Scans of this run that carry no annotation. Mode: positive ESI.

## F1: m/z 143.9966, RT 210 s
'56.9652' '2'
'60.9579' '7'
'60.9867' '3'
'62.9294' '9'
'70.0127' '2'
'78.9971' '9'
'79.0180' '11'
'84.9597' '100'
'88.0230' '3'
'97.0075' '33'
'102.0128' '8'
'102.9702' '17'
'103.0541' '3'
'103.9555' '8'
'104.0085' '4'
'116.0028' '2'
'120.0234' '77'
'120.9811' '2'
'121.9660' '57'
'122.0190' '98'

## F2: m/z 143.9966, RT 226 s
'56.9651' '3'
'60.9580' '4'
'60.9867' '2'
'62.9294' '8'
'66.9038' '2'
'70.0128' '7'
'78.9971' '3'
'79.0178' '20'
'84.9596' '84'
'88.0231' '7'
'97.0074' '19'
'102.0128' '3'
'102.9700' '14'
'103.0539' '3'
'103.9554' '3'
'104.0081' '3'
'120.0233' '63'
'120.9648' '2'
'120.9804' '2'
'121.0268' '2'
'121.9659' '50'
'122.0190' '100'

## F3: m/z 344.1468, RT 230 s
'85.0649' '14'
'119.1217' '8'
'139.8309' '7'
'213.7494' '6'
'285.1582' '13'
'344.1422' '100'

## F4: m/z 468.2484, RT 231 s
'83.8657' '4'
'92.9266' '4'
'101.9072' '4'
'120.9252' '5'
'173.0544' '4'
'285.1601' '19'
'343.1655' '22'
'344.1720' '100'
'345.1750' '10'
'379.2531' '4'
'468.2449' '22'

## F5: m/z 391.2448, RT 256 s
'64.0851' '2'
'164.8762' '2'
'291.6907' '2'
'337.9370' '2'
'351.9145' '2'
'391.2463' '100'

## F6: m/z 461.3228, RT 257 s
'164.1581' '4'
'389.2495' '18'
'461.3255' '100'

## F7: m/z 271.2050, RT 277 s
'81.0697' '6'
'84.9597' '8'
'95.0854' '25'
'100.9663' '5'
'143.0855' '8'
'145.1009' '49'
'157.1006' '8'
'159.1165' '21'
'169.1009' '11'
'171.1160' '8'
'174.8998' '6'
'192.9120' '6'
'197.1320' '6'
'210.9217' '5'
'215.2667' '5'
'235.7739' '5'
'248.9008' '6'
'253.1943' '10'
'271.2086' '100'

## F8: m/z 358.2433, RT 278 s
'67.0543' '15'
'81.0705' '19'
'95.0858' '23'
'121.1014' '21'
'135.1166' '15'
'144.1117' '13'
'146.0643' '15'
'161.1328' '17'
'215.1796' '12'
'304.0378' '14'
'358.2455' '100'

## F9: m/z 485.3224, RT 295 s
'50.4464' '6'
'57.2118' '5'
'60.4030' '5'
'118.6682' '7'
'126.0215' '13'
'135.6692' '6'
'210.7785' '6'
'485.3268' '100'

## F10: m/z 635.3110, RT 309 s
'74.0370' '3'
'163.1052' '3'
'175.1507' '3'
'180.1016' '4'
'218.8032' '3'
'224.0589' '23'
'236.0582' '4'
'242.0705' '3'
'301.7642' '3'
'331.1334' '8'
'349.1431' '100'
'350.1463' '6'
'367.1530' '30'
'456.2142' '5'
'510.2265' '5'

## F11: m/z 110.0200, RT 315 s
'67.0545' '8'
'69.0449' '1'
'72.9374' '3'
'77.9987' '10'
'81.0698' '3'
'87.0039' '100'
'88.0043' '3'
'90.9477' '1'
'96.0091' '10'

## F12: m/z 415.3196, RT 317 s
'81.0698' '30'
'95.0857' '13'
'97.1011' '39'
'105.0698' '30'
'107.0852' '81'
'109.1009' '39'
'119.0857' '47'
'121.1012' '27'
'133.1009' '56'
'135.1164' '29'
'145.1008' '39'
'147.1161' '42'
'159.1164' '62'
'161.1324' '39'
'173.1320' '23'
'175.1485' '10'
'199.1476' '11'
'289.2150' '33'
'303.2308' '48'
'397.3101' '94'
'398.3137' '12'
'415.3225' '100'

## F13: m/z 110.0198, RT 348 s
'67.0545' '8'
'69.0449' '1'
'72.9373' '5'
'77.9988' '14'
'81.0699' '3'
'86.0064' '1'
'87.0040' '100'
'88.0041' '2'
'90.9475' '3'
'93.0446' '1'
'96.0090' '9'

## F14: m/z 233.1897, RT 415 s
'57.0703' '10'
'94.0333' '8'
'182.2339' '7'
'217.1595' '8'
'233.1869' '100'

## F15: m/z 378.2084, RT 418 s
'123.0438' '4'
'204.2161' '3'
'211.1969' '3'
'222.1758' '3'
'284.9141' '3'
'333.1493' '10'
'335.1657' '37'
'337.1815' '100'
'337.4076' '3'
'338.1860' '12'
'355.1926' '43'
'356.1924' '4'
'365.0589' '3'

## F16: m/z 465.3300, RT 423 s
'126.0216' '26'
'149.1563' '7'
'185.1378' '6'
'205.8620' '6'
'262.2255' '6'
'294.3142' '33'
'312.3245' '9'
'337.7727' '6'
'415.9958' '6'
'465.3351' '100'

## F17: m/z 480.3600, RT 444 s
'51.9499' '14'
'76.0807' '18'
'106.8446' '21'
'171.1972' '22'
'191.9437' '19'
'292.2239' '100'
'381.7896' '21'

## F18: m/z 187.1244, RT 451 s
'61.0335' '4'
'82.0432' '4'
'88.0215' '30'
'122.9642' '18'
'133.9968' '4'
'175.9566' '4'
'187.1227' '100'

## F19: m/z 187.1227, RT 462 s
'83.0852' '3'
'88.0214' '37'
'122.9640' '20'
'187.1227' '100'

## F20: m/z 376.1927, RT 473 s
'56.9029' '1'
'72.9372' '2'
'79.9630' '1'
'90.9480' '1'
'206.9499' '1'
'237.0574' '1'
'243.0668' '1'
'255.0679' '2'
'323.7238' '1'
'331.1340' '6'
'333.1495' '15'
'334.1683' '3'
'335.1658' '100'
'336.1686' '13'
'351.1646' '2'

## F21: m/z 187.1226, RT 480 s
'54.0216' '2'
'72.9227' '2'
'75.0040' '3'
'83.0855' '4'
'88.0214' '34'
'112.9997' '4'
'122.9644' '19'
'145.9805' '6'
'187.1224' '100'

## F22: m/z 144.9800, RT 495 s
'62.9293' '19'
'103.9554' '14'
'120.9646' '2'
'121.9659' '100'
'144.9818' '4'

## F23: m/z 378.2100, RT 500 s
'52.9975' '4'
'163.1677' '5'
'175.9873' '5'
'192.0168' '5'
'209.1713' '4'
'227.1091' '5'
'333.1504' '10'
'335.1641' '35'
'337.1815' '100'
'338.1849' '9'
'355.1927' '51'

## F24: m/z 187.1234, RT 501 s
'53.9561' '2'
'83.0856' '5'
'88.0215' '22'
'122.9641' '21'
'127.0099' '2'
'145.9802' '3'
'187.1226' '100'

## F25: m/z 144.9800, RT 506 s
'62.9293' '18'
'103.9554' '13'
'120.9647' '2'
'121.9659' '100'
'122.9695' '1'
'144.9820' '4'

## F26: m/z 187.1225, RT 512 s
'63.9451' '2'
'83.0856' '5'
'88.0217' '20'
'94.9288' '2'
'122.9642' '19'
'145.9804' '5'
'157.8385' '2'
'187.1223' '100'

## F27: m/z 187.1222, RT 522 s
'83.0853' '3'
'88.0217' '14'
'122.9645' '12'
'123.9645' '2'
'132.1664' '2'
'187.1226' '100'

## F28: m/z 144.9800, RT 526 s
'62.9293' '20'
'80.9397' '1'
'103.9554' '13'
'120.9647' '1'
'121.9659' '100'
'144.9820' '4'

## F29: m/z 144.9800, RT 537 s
'62.9293' '20'
'103.9553' '14'
'120.9648' '2'
'121.9659' '100'
'144.9819' '4'

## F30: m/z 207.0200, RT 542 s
'80.9476' '1'
'84.9456' '2'
'113.9635' '5'
'114.9643' '2'
'115.9638' '100'
'116.9716' '5'
'131.9747' '1'
'133.9743' '26'
'142.9746' '1'
'148.0872' '1'
'149.0705' '1'
'156.9904' '5'
'165.1136' '4'
'165.9904' '9'
'184.0016' '9'

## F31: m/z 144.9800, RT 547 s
'62.9293' '20'
'103.9554' '13'
'120.9648' '3'
'121.9659' '100'
'144.9818' '4'

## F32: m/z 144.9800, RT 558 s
'62.9293' '19'
'103.9553' '12'
'120.9647' '2'
'121.9659' '100'
'144.9816' '5'

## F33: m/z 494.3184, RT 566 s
'57.0703' '31'
'195.0796' '6'
'218.2598' '6'
'253.0420' '76'
'254.0468' '7'
'309.1029' '63'
'335.0150' '6'
'365.1670' '100'
'421.2287' '31'

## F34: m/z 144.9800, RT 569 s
'62.9293' '19'
'103.9554' '13'
'120.9646' '2'
'121.9659' '100'
'144.9818' '3'

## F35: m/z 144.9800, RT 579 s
'62.9293' '19'
'103.9554' '15'
'120.9649' '4'
'121.9659' '100'
'144.9820' '5'

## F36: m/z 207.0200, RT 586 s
'115.9638' '100'
'116.9719' '6'
'133.9743' '25'
'156.9905' '2'
'165.9909' '3'
'184.0004' '11'
'186.9638' '2'
'200.9455' '1'

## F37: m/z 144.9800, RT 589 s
'62.9294' '21'
'103.9553' '13'
'120.9648' '2'
'121.9660' '100'
'144.9820' '4'

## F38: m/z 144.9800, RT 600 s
'62.9293' '16'
'103.9554' '13'
'121.9659' '100'
'144.9820' '5'

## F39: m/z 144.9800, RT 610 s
'62.9293' '16'
'80.9398' '1'
'103.9555' '11'
'120.9646' '1'
'121.9659' '100'
'127.1227' '1'
'144.9824' '4'

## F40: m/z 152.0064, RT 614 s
'55.9208' '12'
'88.0040' '100'
'97.0096' '30'
'111.0547' '15'
'115.9639' '22'
'117.8563' '16'

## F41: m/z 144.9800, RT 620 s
'62.9293' '18'
'103.9553' '14'
'121.9659' '100'
'144.9823' '5'

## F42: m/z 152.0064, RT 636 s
'55.0833' '14'
'88.0046' '100'
'97.0095' '71'
'98.9566' '15'
'111.0202' '21'
'115.9644' '25'

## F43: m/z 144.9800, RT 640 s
'52.0297' '1'
'62.9294' '20'
'103.9555' '12'
'121.9659' '100'
'144.9817' '3'

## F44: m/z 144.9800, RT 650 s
'62.9294' '20'
'103.9554' '13'
'121.9659' '100'
'144.9823' '2'

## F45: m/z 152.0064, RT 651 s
'62.9281' '5'
'88.0041' '100'
'89.0019' '6'
'97.0095' '43'
'111.0201' '9'
'115.9637' '15'
'132.0972' '7'
'133.9739' '10'

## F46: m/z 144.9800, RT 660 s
'62.9293' '17'
'103.9551' '16'
'121.9659' '100'
'144.9821' '3'

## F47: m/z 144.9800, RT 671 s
'62.9293' '20'
'86.0726' '1'
'95.9739' '2'
'103.9552' '15'
'121.9659' '100'
'144.9817' '6'

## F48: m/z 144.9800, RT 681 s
'53.9178' '1'
'62.9293' '17'
'103.9554' '11'
'115.8541' '2'
'120.9643' '2'
'121.9659' '100'
'141.0830' '2'
'144.9818' '3'

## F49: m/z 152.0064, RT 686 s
'74.0169' '8'
'78.9990' '8'
'88.0043' '100'
'89.0019' '10'
'97.0094' '43'
'111.0195' '11'
'115.9636' '33'
'128.0165' '8'
'133.9745' '12'
'138.9798' '13'

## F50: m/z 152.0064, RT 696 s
'53.0769' '8'
'61.9057' '8'
'88.0042' '100'
'95.1080' '8'
'97.0095' '23'
'100.0137' '15'
'108.1382' '12'
'115.9641' '14'
'118.8882' '10'

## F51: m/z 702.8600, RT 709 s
'90.9765' '55'
'96.1089' '2'
'158.9639' '58'
'193.8615' '2'
'226.9511' '100'
'362.9254' '15'
'430.9201' '2'

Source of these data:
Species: Rattus norvegicus
Mass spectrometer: Q Exactive
Extract: 50% MeOH
Setting: site NY
Method: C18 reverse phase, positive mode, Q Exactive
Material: cecum
Dataset: CMI - SEED - Cecum Metabolomics
Repository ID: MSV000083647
